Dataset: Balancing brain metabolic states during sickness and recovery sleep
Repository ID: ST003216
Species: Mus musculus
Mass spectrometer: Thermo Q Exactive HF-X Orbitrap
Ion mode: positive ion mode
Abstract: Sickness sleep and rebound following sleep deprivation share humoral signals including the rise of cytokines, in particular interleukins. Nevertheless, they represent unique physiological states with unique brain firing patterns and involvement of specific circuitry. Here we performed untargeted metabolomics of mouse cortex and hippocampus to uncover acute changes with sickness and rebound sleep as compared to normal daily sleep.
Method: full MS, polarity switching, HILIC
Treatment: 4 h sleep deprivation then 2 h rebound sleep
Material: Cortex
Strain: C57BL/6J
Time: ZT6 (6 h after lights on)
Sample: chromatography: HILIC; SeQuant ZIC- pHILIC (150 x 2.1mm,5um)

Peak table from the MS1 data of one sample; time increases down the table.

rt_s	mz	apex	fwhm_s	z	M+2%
317	212.0887	5.2e5	11	-	-
319	239.1387	4.2e6	11	-	-
319	212.1187	4.2e5	12	-	-
319	176.1072	3.2e5	5	-	-
319	119.0855	2.6e5	40	-	-
320	412.2025	2.8e5	15	-	-
322	219.0974	2.1e6	25	-	-
322	212.0892	4.3e5	19	-	-
323	122.0811	1.4e6	20	-	-
324	194.0845	5.0e6	6	-	-
324	169.0842	3.1e5	15	-	-
325	204.1230	5.1e6	8	-	-
327	237.0967	1.1e6	25	-	-
327	144.1019	6.5e5	20	-	-
327	489.3973	2.9e5	59	-	-
329	212.0712	4.0e5	10	-	-
330	545.4599	3.7e5	95	1	-
331	239.1388	5.0e6	79	1	-
331	130.0499	3.7e6	43	1	-
331	219.0862	1.5e6	28	1	-
331	129.1102	6.3e5	103	-	-
331	313.1753	4.2e5	131	1	-
331	254.1231	4.0e5	26	-	-
332	132.1019	2.8e6	11	-	-
332	172.0603	5.0e5	30	-	-
334	98.0713	2.7e6	5	-	-
334	112.0869	1.8e6	5	-	-
334	110.0712	1.0e6	5	-	-
334	97.0760	7.6e5	5	-	-
334	140.0818	7.5e5	5	-	-
334	122.0713	7.3e5	5	-	-
334	73.0760	7.2e5	7	-	-
334	84.0556	6.8e5	6	-	-
334	103.0866	4.9e5	8	-	-
334	136.0870	4.5e5	6	-	-
334	137.0821	4.1e5	5	-	-
334	163.0978	3.5e5	7	-	-
334	152.0818	3.1e5	6	-	-
334	123.0665	3.1e5	6	-	-
334	179.0927	3.0e5	6	-	-
334	129.0658	2.9e5	34	-	-
334	117.0658	2.7e5	11	-	-
334	149.0822	2.7e5	6	-	-
334	167.0927	2.7e5	6	-	-
334	138.1025	2.5e5	6	-	-
336	85.0760	1.6e6	3	-	-
336	212.0888	5.7e5	13	-	-
338	280.1386	2.8e5	13	-	-
338	381.0705	2.4e5	26	-	-
339	172.0967	3.6e5	199	-	-
339	256.1653	2.5e5	130	-	-
340	135.1015	3.0e6	7	-	-
340	112.0505	1.3e6	7	-	-
340	86.0600	1.3e6	24	-	-
340	190.0902	5.1e5	28	-	-
340	163.0752	3.0e5	185	-	-
340	158.0811	2.9e5	120	-	-
341	228.0976	3.1e5	15	-	-
341	171.0764	2.9e5	43	-	-
342	122.0811	2.0e6	19	-	-
342	83.0603	1.3e6	35	-	-
342	517.4287	5.5e5	77	1	-
342	292.1498	2.8e5	27	-	-
342	342.2019	2.5e5	53	-	-
344	194.0845	5.6e6	20	-	-
347	135.1015	3.3e6	8	-	-
347	86.0964	9.6e5	8	-	-
347	212.0893	5.9e5	17	-	-
347	268.1036	4.5e5	5	-	-
347	126.0662	3.0e5	17	-	-
347	123.0665	3.0e5	6	-	-
349	148.0604	7.6e5	44	-	-
350	127.0726	4.5e5	12	-	-
350	204.1160	4.1e5	23	-	-
350	242.1578	2.8e5	91	-	-
352	152.1281	1.7e6	195	-	-
353	262.1646	1.9e6	19	1	-
353	193.1335	5.6e5	129	-	-
354	135.1015	3.3e6	12	-	-
354	322.1062	3.2e5	18	-	-
355	162.0760	5.4e6	6	-	-
356	119.0854	2.5e5	9	-	-
357	204.1173	5.6e5	12	-	-
357	140.0817	3.9e5	5	-	-
357	84.0556	3.9e5	6	-	-
357	132.0987	3.5e5	8	-	-
357	132.0904	3.4e5	16	-	-
357	228.1229	2.9e5	71	-	-
357	122.0712	2.6e5	6	-	-
357	97.0760	2.6e5	9	-	-
358	212.0901	9.2e5	19	-	-
358	343.1891	4.2e5	11	-	-
358	111.0552	2.9e5	51	-	-
358	205.0817	2.4e5	25	-	-
359	370.2332	3.1e5	14	-	-
361	212.0983	2.0e6	5	-	-
361	212.1186	7.3e5	16	-	-
361	212.1041	5.3e5	14	-	-
361	118.0882	4.8e5	11	-	-
362	125.0709	4.2e6	23	-	-
362	133.1052	3.9e6	8	1	81
362	138.1157	3.0e6	15	-	-
362	241.1544	2.5e6	91	-	-
362	157.0607	1.5e6	24	-	-
362	212.0890	9.0e5	32	-	-
362	201.0869	4.4e5	24	-	-
362	377.2503	3.4e5	14	-	-
362	168.0899	3.0e5	14	-	-
362	173.1284	2.8e5	11	-	-
363	85.0283	1.8e6	12	-	-
363	180.1455	4.1e5	12	-	-
363	210.0794	2.8e5	23	-	-
364	145.0495	1.1e6	14	-	-
364	204.1454	9.2e5	12	1	-
364	205.1205	5.2e5	11	-	-
364	204.1320	3.4e5	12	-	-
365	84.0444	1.6e6	14	-	-
365	116.0705	1.3e6	15	-	-
365	204.1185	1.0e6	10	-	-
365	204.1007	9.2e5	14	-	-
366	130.0498	3.3e6	11	-	-
366	190.1073	3.2e6	39	-	-
366	144.1019	5.7e5	19	-	-
366	223.0340	5.1e5	29	-	-
366	239.1059	2.8e5	107	-	-
367	122.0811	2.2e6	23	-	-
367	144.9821	1.2e6	85	-	-
367	144.1383	4.8e5	17	-	-
367	332.1464	3.9e5	27	-	-
368	150.0266	5.7e5	209	-	-
370	383.2171	2.9e5	136	-	-
371	304.1152	3.0e5	12	-	-
372	201.0522	3.7e6	27	1	-
372	319.1148	2.6e5	28	-	-
375	132.1057	2.6e5	9	-	-
375	213.1232	2.5e5	56	-	-
376	372.1509	1.8e6	15	1	-
376	98.0712	1.3e6	6	-	-
376	83.0603	1.2e6	20	-	-
376	212.0891	1.1e6	21	-	-
376	73.0760	8.8e5	6	-	-
376	112.0868	6.4e5	6	-	-
376	146.9803	5.8e5	80	-	-
376	102.0661	3.6e5	7	-	-
376	140.0817	3.0e5	7	-	-
376	268.1037	2.8e5	9	-	-
378	291.0695	9.9e5	12	1	-
378	537.1677	7.8e5	11	1	-
378	241.1198	2.7e5	19	-	-
378	110.0348	2.5e5	10	-	-
379	214.0907	5.6e6	62	-	-
379	407.1992	1.4e6	10	1	-
379	400.1821	6.6e5	11	1	-
379	307.0434	5.4e5	11	-	-
379	212.1121	2.5e5	14	-	-
380	138.0428	9.6e5	12	-	-
380	212.0688	7.8e5	14	-	-
380	339.1635	6.7e5	25	-	-
380	199.0633	3.0e5	12	-	-
380	69.0699	2.7e5	24	-	-
381	350.2063	4.1e5	14	-	-
381	174.1488	2.6e5	20	-	-
382	125.0709	3.6e6	9	-	-
382	91.1068	4.4e5	14	-	-
382	137.0596	3.7e5	8	-	-
382	139.1233	2.7e5	8	-	-
382	132.1049	2.7e5	11	-	-
382	137.0502	2.5e5	7	-	-
383	135.1015	3.1e6	5	-	-
383	212.1008	1.0e6	46	-	-
383	212.1187	7.5e5	9	-	-
383	139.1224	5.4e5	7	-	-
384	139.0502	2.3e6	21	1	-
385	352.1233	2.4e5	25	-	-
388	138.0548	4.1e6	6	-	-
388	158.0678	3.5e6	6	-	-
388	135.1015	3.1e6	9	-	-
388	392.1478	1.2e6	8	1	-
388	98.0713	8.1e5	12	-	-
388	73.0760	5.1e5	14	-	-
388	173.0920	4.2e5	25	-	-
389	152.0541	2.6e6	7	-	-
389	248.1490	1.9e6	12	1	-
389	212.0899	1.1e6	14	-	-
389	156.0875	6.5e5	7	-	-
390	104.0528	2.3e6	12	1	-
390	156.0681	7.7e5	10	-	-
390	356.1167	3.4e5	10	-	-
390	155.0104	3.4e5	20	-	-
390	616.1763	2.6e5	24	1	-
391	212.1201	8.6e5	36	-	-
391	361.1457	2.7e5	14	-	-
392	109.0633	5.4e6	12	-	-
392	155.0688	5.3e6	12	-	-
392	190.1073	4.5e6	32	-	-
392	125.0709	4.0e6	10	-	-
392	155.0751	1.8e6	11	1	50
392	107.0654	9.0e5	12	-	-
392	222.1252	8.7e5	16	-	-
392	140.0443	6.5e5	14	-	-
392	102.0549	5.4e5	15	-	-
392	367.1594	5.0e5	14	-	-
392	91.0397	3.8e5	12	-	-
392	87.0263	2.8e5	11	-	-
393	151.0577	4.5e5	12	-	-
393	212.1044	3.2e5	50	-	-
393	157.0646	2.5e5	8	-	-
393	234.0492	2.4e5	14	-	-
394	139.1117	9.2e5	145	-	-
394	156.0570	8.0e5	7	-	-
396	212.0895	9.9e5	24	-	-
396	175.0713	8.3e5	26	-	-
396	156.0688	6.4e5	8	-	-
396	191.1106	4.1e5	36	-	-
396	149.1172	4.0e5	258	-	-
397	158.0447	4.0e5	23	-	-
397	211.0966	2.5e5	47	-	-
397	445.1642	2.5e5	20	-	-
398	224.1127	3.6e6	8	1	-
398	135.1015	3.1e6	11	-	-
398	119.0855	3.8e5	62	-	-
398	186.2216	2.6e5	12	-	-
400	140.1433	2.0e6	7	-	-
400	325.2270	2.7e5	16	-	-
401	239.1388	5.4e6	11	-	-
401	190.1073	5.3e6	11	-	-
401	125.0709	5.2e6	20	-	-
401	140.0818	4.0e6	6	-	-
401	210.1336	3.3e6	158	-	-
401	110.0713	3.0e6	6	-	-
401	122.0811	2.7e6	35	-	-
401	102.0662	2.1e6	5	-	-
401	83.0603	2.1e6	8	-	-
401	92.1102	1.9e6	5	-	-
401	202.1801	1.7e6	5	-	-
401	86.0600	1.7e6	59	-	-
401	122.0713	1.5e6	10	-	-
401	113.0709	1.4e6	7	-	-
401	151.0974	1.3e6	5	-	-
401	156.0760	1.2e6	14	-	-
401	99.0553	1.1e6	5	-	-
401	84.0556	1.0e6	5	-	-
401	138.0662	8.9e5	8	-	-
401	123.0552	8.9e5	35	-	-
401	95.0603	8.8e5	5	-	-
401	127.0866	7.4e5	6	-	-
401	162.0760	7.4e5	5	-	-
401	86.0964	7.2e5	5	-	-
401	168.0688	6.3e5	87	-	-
401	141.0658	6.0e5	10	-	-
401	209.1034	5.7e5	6	-	-
401	109.0760	5.7e5	5	-	-
401	111.0553	5.4e5	5	-	-
401	89.0709	5.2e5	5	-	-
401	129.0658	5.0e5	8	-	-
401	261.1442	4.9e5	10	-	-
401	176.0923	4.8e5	7	-	-
401	164.0927	4.6e5	3	-	-
401	202.1087	4.3e5	6	-	-
401	127.0502	4.3e5	5	-	-
401	178.1083	4.0e5	3	-	-
401	218.1032	3.8e5	6	-	-
401	100.0393	3.5e5	12	-	-
401	188.0922	3.5e5	8	-	-
401	150.0656	3.4e5	7	-	-
401	103.0866	3.1e5	6	-	-
401	114.0549	3.1e5	23	-	-
401	247.1287	2.5e5	10	-	-
402	315.1580	8.0e5	69	-	-
402	379.0548	2.7e5	8	-	-
402	203.1026	2.5e5	14	-	-
404	246.1302	2.7e6	10	2	-
404	491.2528	1.9e6	10	1	-
405	140.1433	2.1e6	15	1	-
406	204.1230	3.4e6	5	-	-
406	98.0713	2.7e6	5	-	-
406	137.0809	2.4e6	5	-	-
406	114.0662	2.1e6	73	-	-
406	202.1801	2.1e6	5	-	-
406	137.0458	1.7e6	5	-	-
406	112.0869	1.7e6	5	-	-
406	112.0505	1.4e6	3	-	-
406	102.0662	5.8e5	5	-	-
406	176.1135	5.3e5	8	-	-
407	122.0811	2.4e6	6	1	-
407	245.1606	8.7e5	14	-	-
407	113.0345	2.4e5	18	-	-
408	190.0498	6.8e5	150	-	-
408	714.4680	5.7e5	9	1	-
409	135.1015	2.9e6	5	-	-
409	215.0941	3.8e5	61	-	-
409	416.1843	3.0e5	8	-	-
410	146.0600	8.9e5	10	-	-
410	144.0807	5.6e5	10	-	-
410	159.0916	4.6e5	11	-	-
410	126.0548	4.1e5	7	-	-
410	455.1800	3.8e5	9	-	-
410	132.0807	3.8e5	10	-	-
410	295.1285	2.8e5	8	-	-
410	391.9600	2.6e5	28	-	-
411	124.0968	2.0e6	190	1	-
411	86.0600	1.6e6	12	-	-
411	212.0900	9.1e5	10	-	-
411	715.0630	8.4e5	18	-	-
411	199.1691	6.2e5	303	-	-
411	118.0651	5.5e5	12	-	-
411	227.0788	4.3e5	8	-	-
413	239.1388	4.5e6	9	-	-
413	212.0892	1.1e6	27	-	-
413	282.0830	3.9e5	9	-	-
413	205.1180	2.8e5	10	-	-
414	222.0970	8.6e5	17	-	-
415	186.0760	1.1e6	15	-	-
415	313.9828	1.0e6	15	-	-
415	144.0655	4.1e5	23	-	-
416	204.0866	2.9e6	17	1	-
416	204.0531	5.1e5	16	-	-
416	312.9864	2.7e5	14	-	-
416	97.0049	2.5e5	11	-	-
417	245.0766	2.1e6	8	-	-
417	711.0689	9.4e5	18	1	104
417	209.0557	7.1e5	8	-	-
417	125.0362	7.0e5	20	-	-
417	210.0610	6.6e5	11	-	-
417	183.0434	6.3e5	10	-	-
417	709.0719	4.1e5	18	-	-
417	155.0451	3.4e5	10	-	-
417	338.0498	2.4e5	11	-	-
418	148.0968	9.7e5	18	-	-
418	717.0600	5.7e5	18	-	-
419	215.0940	4.6e5	10	-	-
422	126.0549	4.7e5	9	-	-
423	125.0709	3.1e6	9	-	-
424	319.1131	4.7e5	9	-	-
424	254.0802	4.2e5	12	-	-
425	315.1580	7.3e5	20	-	-
425	133.0607	6.0e5	9	-	-
425	115.0502	3.8e5	9	-	-
425	174.1601	3.1e5	14	-	-
425	186.1852	3.1e5	18	-	-
426	194.1022	2.0e6	10	1	-
426	152.0566	1.1e6	10	-	-
426	203.1389	6.9e5	10	-	-
427	122.0812	2.6e6	18	-	-
427	212.0893	1.4e6	17	-	-
427	196.0802	5.2e5	124	-	-
428	125.0709	3.1e6	9	-	-
428	123.0967	1.3e6	10	-	-
428	84.0807	9.6e5	6	-	-
428	166.0723	7.3e5	11	-	-
428	329.1737	3.5e5	9	-	-
428	165.1267	3.2e5	10	-	-
428	126.1042	3.1e5	7	-	-
428	362.2312	2.8e5	11	-	-
428	335.1874	2.7e5	14	-	-
429	86.0600	1.4e6	14	-	-
429	367.1429	5.0e5	10	1	-
429	356.2175	2.7e5	10	-	-
431	162.0760	1.2e6	10	-	-
431	194.1175	1.0e6	113	-	-
431	83.0603	8.3e5	5	-	-
431	124.1030	4.3e5	9	-	-
431	124.1118	4.0e5	12	-	-
432	335.1097	4.0e5	10	-	-
432	378.1325	3.6e5	10	-	-
433	160.0968	1.5e6	12	1	-
433	175.0577	3.1e5	9	-	-
434	125.0709	3.1e6	7	-	-
434	83.0603	9.3e5	10	-	-
434	282.1461	7.7e5	10	1	-
435	150.0267	6.7e5	127	-	-
435	155.0103	2.7e5	10	-	-
436	212.0893	1.0e6	19	-	-
439	70.0651	5.5e6	8	1	-
439	166.1073	3.1e5	40	-	-
439	71.0683	2.6e5	3	-	-
440	240.1089	3.3e5	12	-	-
440	157.0971	2.9e5	16	-	-
441	141.9991	4.6e5	9	-	-
442	121.0874	1.7e6	11	-	-
442	327.1579	1.7e6	10	1	-
442	116.0760	5.7e5	9	-	-
442	231.1337	5.4e5	8	-	-
442	119.0854	3.4e5	24	-	-
442	222.1124	2.9e5	54	-	-
443	116.0680	3.1e6	10	1	13
443	116.0808	2.5e6	7	1	48
443	333.1718	1.5e6	9	-	-
443	198.0889	1.0e6	16	-	-
443	117.0676	1.0e6	11	-	-
443	134.1175	9.9e5	16	-	-
443	237.1476	9.0e5	7	-	-
443	116.0773	6.2e5	7	-	-
443	163.1109	4.8e5	11	-	-
443	243.1613	3.3e5	10	-	-
443	194.0479	2.6e5	12	-	-
444	116.0724	3.1e6	8	1	-
444	116.0734	2.2e6	7	1	54
444	122.0870	2.2e6	8	1	-
444	116.0730	2.0e6	7	-	-
